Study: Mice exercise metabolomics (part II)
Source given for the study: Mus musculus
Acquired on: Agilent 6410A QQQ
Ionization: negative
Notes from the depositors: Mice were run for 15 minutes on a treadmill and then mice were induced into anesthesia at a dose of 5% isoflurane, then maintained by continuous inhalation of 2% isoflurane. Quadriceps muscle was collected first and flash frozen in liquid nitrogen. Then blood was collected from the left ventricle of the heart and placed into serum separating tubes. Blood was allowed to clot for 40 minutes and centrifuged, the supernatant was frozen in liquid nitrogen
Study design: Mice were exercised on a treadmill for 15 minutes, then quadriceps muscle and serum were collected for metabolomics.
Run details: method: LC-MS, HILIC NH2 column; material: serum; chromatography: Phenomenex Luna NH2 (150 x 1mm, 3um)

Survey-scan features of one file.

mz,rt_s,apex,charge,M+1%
284.267,298,9.6e2,-,-
344.978,298,6.6e2,-,-
269.249,299,7.2e2,-,-
185.155,300,8.4e2,-,-
195.033,300,7.6e2,-,-
141.018,301,1.8e3,-,-
281.248,301,9.1e2,-,-
250.040,301,8.1e2,-,-
241.221,302,8.7e2,-,-
380.977,303,9.0e2,-,-
272.884,303,6.8e2,-,-
347.093,304,6.6e2,-,-
162.842,305,7.0e2,-,-
263.059,306,1.5e3,-,-
968.001,306,8.5e2,-,-
194.990,306,7.8e2,-,-
198.956,307,7.7e2,-,-
309.171,307,7.0e2,-,-
806.991,310,7.0e2,-,-
287.912,311,6.8e2,-,-
880.011,311,6.7e2,-,-
194.907,312,1.6e3,-,-
313.180,312,9.9e2,-,-
744.953,312,9.1e2,-,-
162.838,312,8.0e2,-,-
259.922,313,6.8e2,-,-
344.983,313,6.6e2,-,-
235.182,314,1.2e3,-,-
444.976,314,1.0e3,-,-
233.926,315,1.1e3,-,-
394.976,315,8.2e2,-,-
265.149,315,8.0e2,-,-
288.067,315,7.2e2,-,-
327.016,315,7.0e2,-,-
256.238,316,1.8e3,-,-
234.006,316,8.5e2,-,-
417.074,317,1.5e3,-,-
326.031,317,9.7e2,-,-
176.983,319,6.7e2,-,-
263.055,320,1.7e3,-,-
136.892,322,9.9e2,-,-
138.022,322,7.9e2,-,-
430.975,322,6.9e2,-,-
230.988,323,1.6e3,-,-
271.086,323,1.2e3,-,-
314.907,323,1.1e3,-,-
284.268,323,1.0e3,-,-
332.915,323,9.2e2,-,-
234.002,323,7.7e2,-,-
225.078,323,6.9e2,-,-
257.924,324,9.0e2,-,-
241.217,325,1.0e3,-,-
185.155,325,7.5e2,-,-
331.108,325,7.1e2,-,-
248.045,326,2.2e3,-,-
855.978,326,7.9e2,-,-
480.969,326,7.0e2,-,-
180.994,327,1.4e3,-,-
280.983,327,1.2e3,-,-
313.909,327,6.7e2,-,-
344.979,328,7.5e2,-,-
327.018,328,7.4e2,-,-
997.014,329,1.4e3,-,-
315.255,329,7.8e2,-,-
257.928,329,7.1e2,-,-
271.159,330,1.1e3,1,32
211.064,330,6.9e2,-,-
326.027,330,6.7e2,-,-
325.022,331,1.3e3,-,-
162.841,331,1.0e3,-,-
958.973,332,2.2e3,1,18
271.085,332,9.1e2,-,-
444.974,332,7.8e2,-,-
705.992,332,7.1e2,-,-
194.988,332,6.6e2,-,-
158.127,332,6.6e2,-,-
331.101,333,8.8e2,-,-
136.937,333,8.7e2,-,-
316.064,333,8.6e2,-,-
435.084,333,8.0e2,-,-
334.150,333,7.5e2,-,-
345.091,335,1.2e3,-,-
276.053,336,8.0e2,-,-
234.924,337,1.0e3,-,-
225.083,337,8.4e2,-,-
195.033,338,6.9e2,-,-
388.129,338,6.8e2,-,-
180.991,339,1.4e3,-,-
336.898,339,9.0e2,-,-
356.994,339,7.2e2,-,-
280.985,341,1.2e3,-,-
177.042,341,1.2e3,-,-
329.094,341,1.0e3,-,-
274.052,342,1.8e3,-,-
330.082,343,9.6e2,-,-
92.930,343,7.4e2,-,-
332.916,344,1.3e3,-,-
257.925,344,9.3e2,-,-
129.093,345,1.1e3,-,-
250.043,345,7.3e2,-,-
326.031,345,7.3e2,-,-
372.133,345,6.8e2,-,-
1040.038,346,1.3e3,-,-
160.843,346,1.2e3,-,-
209.936,346,1.2e3,-,-
365.036,349,7.9e2,-,-
312.918,350,1.9e3,-,-
59.021,350,1.2e3,-,-
211.072,350,1.0e3,-,-
330.089,350,7.0e2,-,-
344.988,350,6.6e2,-,-
208.081,351,1.6e3,-,-
131.002,351,1.3e3,-,-
444.982,351,9.0e2,-,-
394.987,351,9.0e2,-,-
357.002,351,8.3e2,-,-
494.976,351,6.8e2,-,-
119.030,352,1.7e3,-,-
380.983,352,7.2e2,-,-
250.050,352,6.7e2,-,-
259.931,352,6.7e2,-,-
341.044,353,8.4e2,-,-
176.046,355,2.1e3,-,-
1040.037,355,1.6e3,-,-
162.839,355,9.2e2,-,-
1031.975,355,8.7e2,-,-
250.044,355,8.3e2,-,-
280.986,356,1.0e3,-,-
256.237,357,1.5e3,-,-
544.964,357,7.7e2,-,-
177.040,358,9.3e2,-,-
347.090,358,6.8e2,-,-
316.065,359,8.4e2,-,-
271.085,360,8.9e2,-,-
138.020,361,7.2e2,-,-
312.909,362,2.0e3,-,-
248.045,362,1.9e3,-,-
263.056,362,1.6e3,-,-
286.105,362,7.2e2,-,-
194.906,363,1.5e3,-,-
389.023,363,7.4e2,-,-
880.021,363,7.0e2,-,-
227.201,364,1.2e3,-,-
806.990,364,9.0e2,-,-
208.071,365,1.8e3,-,-
194.908,365,1.5e3,-,-
314.906,366,1.0e3,-,-
280.981,366,1.0e3,-,-
160.843,366,1.0e3,-,-
326.028,366,6.7e2,-,-
185.156,366,6.6e2,-,-
257.926,367,1.1e3,-,-
287.913,367,8.0e2,-,-
174.957,367,6.7e2,-,-
262.062,368,8.4e2,-,-
494.970,370,8.3e2,-,-
330.974,372,1.2e3,-,-
233.924,372,9.0e2,-,-
195.037,372,8.2e2,-,-
394.976,372,7.2e2,-,-
286.102,373,7.3e2,-,-
234.005,373,6.7e2,-,-
209.936,374,1.1e3,-,-
329.095,374,1.0e3,-,-
271.159,374,9.8e2,-,-
336.902,374,9.4e2,-,-
326.031,374,6.9e2,-,-
209.068,375,1.1e3,-,-
365.032,376,1.0e3,-,-
444.980,376,8.2e2,-,-
198.956,376,7.3e2,-,-
129.097,377,9.5e2,-,-
263.055,378,1.5e3,-,-
345.090,378,1.4e3,-,-
176.984,378,6.8e2,-,-
241.219,379,1.1e3,-,-
330.978,379,1.1e3,-,-
121.032,379,1.0e3,-,-
144.067,379,7.5e2,-,-
331.099,379,6.8e2,-,-
331.920,379,6.6e2,-,-
330.085,380,8.5e2,-,-
276.053,380,7.8e2,-,-
250.040,381,7.1e2,-,-
271.087,382,1.1e3,-,-
211.065,382,8.1e2,-,-
209.072,383,1.0e3,-,-
248.044,384,2.1e3,-,-
194.987,384,7.3e2,-,-
259.924,384,6.7e2,-,-
271.156,385,1.2e3,-,-
144.111,385,8.7e2,-,-
316.067,385,7.7e2,-,-
233.926,386,1.1e3,-,-
312.907,387,1.8e3,-,-
332.917,387,9.8e2,-,-
121.031,388,1.2e3,-,-
806.988,388,8.1e2,-,-
136.934,388,7.8e2,-,-
173.959,388,7.6e2,-,-
313.909,388,7.1e2,-,-
194.908,389,1.4e3,-,-
199.172,390,1.4e3,-,-
544.963,390,7.9e2,-,-
275.106,391,7.3e2,-,-
705.992,392,7.7e2,-,-
330.081,393,8.6e2,-,-
284.268,394,9.5e2,-,-
176.046,395,2.0e3,-,-
194.906,395,1.5e3,-,-
339.035,395,1.4e3,-,-
276.049,398,6.9e2,-,-
185.154,400,7.5e2,-,-
276.932,400,6.6e2,-,-
208.073,401,1.8e3,-,-
263.057,401,1.6e3,-,-
329.097,401,9.0e2,-,-
345.091,402,1.4e3,-,-
241.218,402,9.1e2,-,-
248.045,403,2.0e3,-,-
280.984,403,1.1e3,-,-
330.975,403,1.1e3,-,-
288.070,403,8.9e2,-,-
195.036,403,7.1e2,-,-
339.033,405,1.0e3,1,37
271.089,405,9.5e2,-,-
365.032,405,8.4e2,-,-
329.092,406,8.2e2,-,-
209.069,407,9.1e2,-,-
316.064,407,7.6e2,-,-
326.032,407,7.2e2,-,-
276.055,410,8.0e2,-,-
430.974,410,6.8e2,-,-
271.158,411,8.6e2,-,-
394.975,411,7.6e2,-,-
958.972,413,2.0e3,-,-
235.183,413,1.2e3,-,-
250.038,413,6.6e2,-,-
274.054,414,1.7e3,-,-
288.911,415,2.0e3,-,-
174.954,415,7.2e2,-,-
388.132,415,6.9e2,-,-
341.032,415,6.8e2,-,-
480.967,416,6.6e2,-,-
544.968,417,7.9e2,-,-
256.241,418,1.3e3,-,-
284.272,419,8.5e2,-,-
173.959,419,7.0e2,-,-
194.908,420,1.7e3,-,-
262.062,421,7.2e2,-,-
208.072,422,1.9e3,-,-
330.980,422,1.2e3,-,-
241.222,422,9.9e2,-,-
444.978,422,8.8e2,-,-
394.978,422,7.0e2,-,-
130.996,423,1.2e3,-,-
271.090,423,9.9e2,-,-
61.991,423,9.6e2,-,-
160.843,424,1.0e3,-,-
982.995,425,1.8e3,1,30
177.042,425,1.1e3,-,-
276.051,425,6.6e2,-,-
230.988,426,1.5e3,-,-
794.950,426,7.6e2,-,-
144.069,426,7.0e2,-,-
417.074,427,1.5e3,-,-
233.000,427,9.3e2,-,-
330.083,427,7.1e2,-,-
244.987,427,7.0e2,-,-
336.899,429,1.0e3,-,-
594.963,429,9.6e2,-,-
544.969,429,8.4e2,-,-
234.922,429,7.8e2,-,-
208.075,431,1.7e3,-,-
286.104,431,9.6e2,-,-
332.914,431,6.8e2,-,-
280.986,432,1.1e3,-,-
855.980,432,7.8e2,-,-
198.958,433,7.9e2,-,-
209.067,435,1.0e3,-,-
180.990,435,9.3e2,-,-
390.827,437,6.8e2,-,-
345.090,438,1.1e3,-,-
265.149,438,9.2e2,-,-
331.107,438,8.2e2,-,-
225.081,438,7.9e2,-,-
250.040,439,7.9e2,-,-
330.081,440,7.8e2,-,-
227.203,441,1.4e3,-,-
235.183,441,1.1e3,-,-
330.979,442,1.1e3,-,-
174.961,442,8.7e2,-,-
263.056,443,1.8e3,-,-
230.988,443,1.2e3,-,-
162.841,443,1.0e3,-,-
326.030,444,7.8e2,-,-
180.990,445,1.2e3,-,-
271.157,445,8.5e2,-,-
272.884,445,6.7e2,-,-
209.069,448,9.7e2,-,-
280.154,448,9.1e2,-,-
794.949,448,7.9e2,-,-
199.806,449,1.5e3,-,-
380.972,450,7.8e2,-,-
280.148,450,6.9e2,-,-
244.989,450,6.8e2,-,-
234.926,451,1.0e3,-,-
257.925,451,8.7e2,-,-
705.995,451,8.5e2,-,-
744.953,451,8.3e2,-,-
388.820,453,7.1e2,-,-
234.005,454,6.7e2,-,-
235.180,456,1.2e3,-,-
135.972,456,9.1e2,-,-
427.262,457,1.2e3,-,-
330.083,457,7.8e2,-,-
195.034,457,7.5e2,-,-
136.938,457,7.3e2,-,-
241.220,457,6.9e2,-,-
694.963,459,8.5e2,-,-
250.043,459,8.0e2,-,-
180.992,460,1.3e3,-,-
225.082,460,7.6e2,-,-
326.029,460,7.5e2,-,-
265.152,461,7.2e2,-,-
241.217,462,9.1e2,-,-
329.092,463,9.2e2,-,-
316.065,463,7.8e2,-,-
230.988,464,1.6e3,-,-
209.935,464,1.2e3,-,-
257.927,464,9.5e2,-,-
162.839,464,8.6e2,-,-
174.957,464,7.6e2,-,-
227.204,465,1.3e3,-,-
544.966,466,8.6e2,-,-
365.030,466,8.1e2,-,-
326.033,466,6.7e2,-,-
195.033,467,7.0e2,-,-
327.025,467,6.7e2,-,-
262.061,468,9.7e2,-,-
280.983,469,1.1e3,-,-
234.922,469,7.9e2,-,-
271.087,470,1.2e3,-,-
271.155,470,9.6e2,-,-
380.974,470,7.4e2,-,-
494.970,471,9.0e2,-,-
94.927,471,7.6e2,-,-
314.904,471,6.9e2,-,-
316.062,471,6.9e2,-,-
287.912,472,8.5e2,-,-
211.063,472,7.4e2,-,-
880.021,472,7.3e2,-,-
194.988,473,9.6e2,-,-
228.159,473,9.4e2,-,-
394.977,473,8.1e2,-,-
286.106,473,7.3e2,-,-
271.160,474,9.1e2,-,-
250.041,475,8.9e2,-,-
265.149,476,8.2e2,-,-
326.027,476,7.0e2,-,-
339.036,477,1.2e3,-,-
185.155,480,7.1e2,-,-
430.974,481,6.6e2,-,-
241.218,482,7.3e2,-,-
331.103,482,7.2e2,-,-
233.926,483,9.8e2,-,-
129.095,484,1.1e3,-,-
334.151,484,7.6e2,-,-
256.237,485,1.5e3,-,-
334.146,485,8.1e2,-,-
280.986,486,1.2e3,-,-
271.089,486,8.6e2,-,-
444.977,486,8.6e2,-,-
284.269,487,9.5e2,-,-
161.844,487,6.6e2,-,-
130.994,489,1.6e3,-,-
263.058,491,1.5e3,-,-
275.107,492,7.4e2,-,-
250.043,493,9.2e2,-,-
380.978,494,9.9e2,-,-
209.069,494,9.4e2,-,-
250.978,494,6.7e2,-,-
430.978,495,8.3e2,-,-
177.042,496,9.9e2,-,-
234.924,496,9.4e2,-,-
288.067,496,7.2e2,-,-
327.016,496,6.8e2,-,-
794.945,496,6.6e2,-,-
394.976,497,8.9e2,-,-
180.989,498,9.8e2,-,-
154.947,499,1.7e3,-,-
194.906,499,1.3e3,-,-
271.159,499,9.3e2,-,-
174.954,499,8.0e2,-,-
806.990,500,9.0e2,-,-
199.170,501,1.4e3,-,-
227.200,501,1.1e3,-,-
269.244,503,6.6e2,-,-
214.145,504,8.4e2,-,-
195.033,504,6.8e2,-,-
